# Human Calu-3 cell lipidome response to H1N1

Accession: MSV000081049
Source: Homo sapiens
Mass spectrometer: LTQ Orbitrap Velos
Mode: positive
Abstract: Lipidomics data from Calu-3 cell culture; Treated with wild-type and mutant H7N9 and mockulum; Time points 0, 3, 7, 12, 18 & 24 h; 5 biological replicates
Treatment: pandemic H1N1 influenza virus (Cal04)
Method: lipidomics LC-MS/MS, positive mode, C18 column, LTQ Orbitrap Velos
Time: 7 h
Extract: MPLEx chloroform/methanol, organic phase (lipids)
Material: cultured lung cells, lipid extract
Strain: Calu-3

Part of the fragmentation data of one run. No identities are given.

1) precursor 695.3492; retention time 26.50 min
- > 25 %: 184.071
- 5–25 %: 104.105, 113.127, 185.074, 438.211, 474.294, 506.343
- ≤ 5 %: 94.932, 159.970, 186.076, 189.157, 192.775, 206.853, 404.065, 441.232, 520.870

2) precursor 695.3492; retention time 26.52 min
- > 25 %: 506.448, 533.390, 597.604, 610.098, 635.425, 636.437, 637.515, 659.298, 677.621, 686.418
- 5–25 %: 184.100, 333.978, 486.861, 507.455, 511.358, 663.496, 676.667, 678.496

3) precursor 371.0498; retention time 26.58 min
- > 25 %: 259.109, 328.997, 353.135, 355.079
- 5–25 %: 128.994, 147.104, 195.020, 241.169, 295.078, 310.880, 354.159
- ≤ 5 %: 268.242, 283.151, 313.133, 352.247

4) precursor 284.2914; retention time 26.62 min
- > 25 %: 224.009, 266.305, 267.275
- 5–25 %: 86.098, 97.926, 151.963, 199.212, 212.139, 214.236, 226.090, 227.285, 242.203, 243.059, 248.311, 257.128
- ≤ 5 %: 72.024, 105.143, 239.240

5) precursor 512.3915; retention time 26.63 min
- > 25 %: 104.106, 105.109, 512.390
- 5–25 %: 184.071, 185.074
- ≤ 5 %: 106.109, 124.998, 186.075

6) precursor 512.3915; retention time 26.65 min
- > 25 %: 494.385, 495.425
- 5–25 %: 104.136, 106.145, 184.065, 327.389, 391.352, 407.290, 423.359, 435.365, 436.486, 449.485, 453.329, 454.286, 456.435, 468.124, 489.427, 503.784

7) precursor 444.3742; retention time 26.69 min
- > 25 %: 325.228, 386.286, 391.260, 409.209, 426.355, 427.401
- 5–25 %: 149.016, 193.168, 272.113, 311.357, 337.192, 360.133, 367.291, 384.213, 385.152, 403.239, 415.409, 416.411

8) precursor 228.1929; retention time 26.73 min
- > 25 %: 175.098, 193.097, 211.122
- 5–25 %: 210.157

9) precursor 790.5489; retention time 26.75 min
- > 25 %: 605.667, 772.642
- 5–25 %: 184.054, 591.398, 731.646, 773.521
- ≤ 5 %: 504.431, 506.246, 730.413, 732.721, 747.498, 781.372

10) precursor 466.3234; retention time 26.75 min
- > 25 %: 294.312, 312.322
- 5–25 %: 392.287, 448.312, 466.322
- ≤ 5 %: 155.008

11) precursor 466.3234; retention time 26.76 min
- > 25 %: 312.310, 448.320
- 5–25 %: 449.364
- ≤ 5 %: 294.356

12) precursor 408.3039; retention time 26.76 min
- > 25 %: 248.159, 250.174, 266.169
- 5–25 %: 93.105, 94.025, 150.087, 164.102, 178.119, 206.148, 221.171, 230.162, 244.281, 249.161, 267.172, 268.177, 368.189, 384.261, 390.297

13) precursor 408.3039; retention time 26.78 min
- > 25 %: 221.099, 250.102, 266.146, 390.295, 391.275, 406.273
- 5–25 %: 220.127, 239.241, 248.032, 249.172, 267.176, 324.142, 331.383, 334.255, 348.257, 352.000, 362.315, 376.104

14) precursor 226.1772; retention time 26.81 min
- > 25 %: 173.108, 191.096, 208.097, 209.100
- ≤ 5 %: 163.133

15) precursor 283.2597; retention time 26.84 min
- > 25 %: 247.224, 265.210, 266.192
- 5–25 %: 133.090, 177.062, 227.268, 248.197
- ≤ 5 %: 143.015, 153.099, 155.189, 171.214, 183.130, 185.207, 199.115, 213.251, 241.280, 255.212

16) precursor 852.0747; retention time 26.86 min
- > 25 %: 792.351, 793.533, 833.539, 835.013
- 5–25 %: 509.381, 566.347, 577.687, 693.453, 732.910, 754.459, 764.640, 765.570, 767.036, 794.480, 807.746, 809.493, 835.620
- ≤ 5 %: 692.535

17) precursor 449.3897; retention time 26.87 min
- > 25 %: 117.008, 243.015, 295.315
- 5–25 %: 133.084, 147.019, 165.029, 213.004, 294.311, 361.091, 417.153
- ≤ 5 %: 149.034, 179.044, 197.055, 353.182

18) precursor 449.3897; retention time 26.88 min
- > 25 %: 242.958, 295.312, 417.218
- 5–25 %: 393.113, 431.356
- ≤ 5 %: 147.044, 164.951, 239.151, 294.320

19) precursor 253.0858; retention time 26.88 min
- > 25 %: 108.925, 116.966, 132.961, 168.982, 195.033, 229.920
- 5–25 %: 95.084, 109.100, 121.100, 123.115, 126.935, 137.131, 138.991, 150.954, 193.000, 196.167, 235.201, 239.915

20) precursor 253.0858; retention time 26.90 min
- > 25 %: 192.944, 194.989, 210.965, 235.120
- 5–25 %: 151.147, 174.915, 177.022, 195.892, 197.148, 207.127, 217.166
- ≤ 5 %: 123.166, 125.111, 137.172, 155.082, 165.204, 168.954, 179.198

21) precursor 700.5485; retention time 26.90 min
- > 25 %: 133.084, 184.071
- 5–25 %: 97.100, 104.106, 117.090, 177.109, 191.139, 517.379
- ≤ 5 %: 111.116, 131.069, 135.079, 146.979, 192.146, 429.280

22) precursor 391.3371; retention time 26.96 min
- > 25 %: 131.068, 149.021, 149.079
- 5–25 %: 93.054, 101.058, 115.074, 119.069, 133.084, 167.032, 167.089
- ≤ 5 %: 111.115

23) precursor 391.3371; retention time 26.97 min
- > 25 %: 130.999, 148.979, 167.002, 279.105, 281.224, 299.232, 373.294
- 5–25 %: 113.152, 115.080, 133.006, 225.200, 261.097, 317.294, 343.305, 355.319
- ≤ 5 %: 118.987, 251.098

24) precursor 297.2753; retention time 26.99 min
- > 25 %: 265.208
- 5–25 %: 247.211, 279.199
- ≤ 5 %: 185.113, 199.105, 213.108, 227.149, 241.214, 261.275

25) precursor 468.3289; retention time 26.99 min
- > 25 %: 294.311, 295.315, 296.318, 314.328, 450.318, 468.329
- 5–25 %: 312.322, 313.325, 394.293
- ≤ 5 %: 393.290

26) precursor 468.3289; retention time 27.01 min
- > 25 %: 450.350
- 5–25 %: 312.336, 313.352, 314.338, 449.381
- ≤ 5 %: 425.313, 448.387, 451.279

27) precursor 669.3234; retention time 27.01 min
- > 25 %: 195.039, 557.198, 613.260
- 5–25 %: 165.029, 363.167, 669.321
- ≤ 5 %: 307.105, 369.177, 501.137

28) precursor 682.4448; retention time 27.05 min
- > 25 %: 637.401, 673.614
- 5–25 %: 229.979, 504.333, 622.278, 623.442, 624.574, 629.536, 638.668, 664.597, 665.509
- ≤ 5 %: 502.268, 505.416, 517.498, 546.854, 547.492, 597.447, 627.346

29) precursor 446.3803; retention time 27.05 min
- > 25 %: 176.990, 259.009
- 5–25 %: 120.965, 131.084, 133.084, 147.114, 177.993, 187.218, 216.904, 223.047, 292.293, 335.037, 344.152, 356.893, 366.303, 391.103, 405.037, 405.786

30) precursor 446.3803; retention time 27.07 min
- > 25 %: 386.236, 391.080, 428.177, 429.247, 430.157
- 5–25 %: 197.935, 223.068, 238.215, 279.079, 301.115, 340.308, 352.395, 361.093, 383.206, 401.359, 404.265, 410.277, 411.296
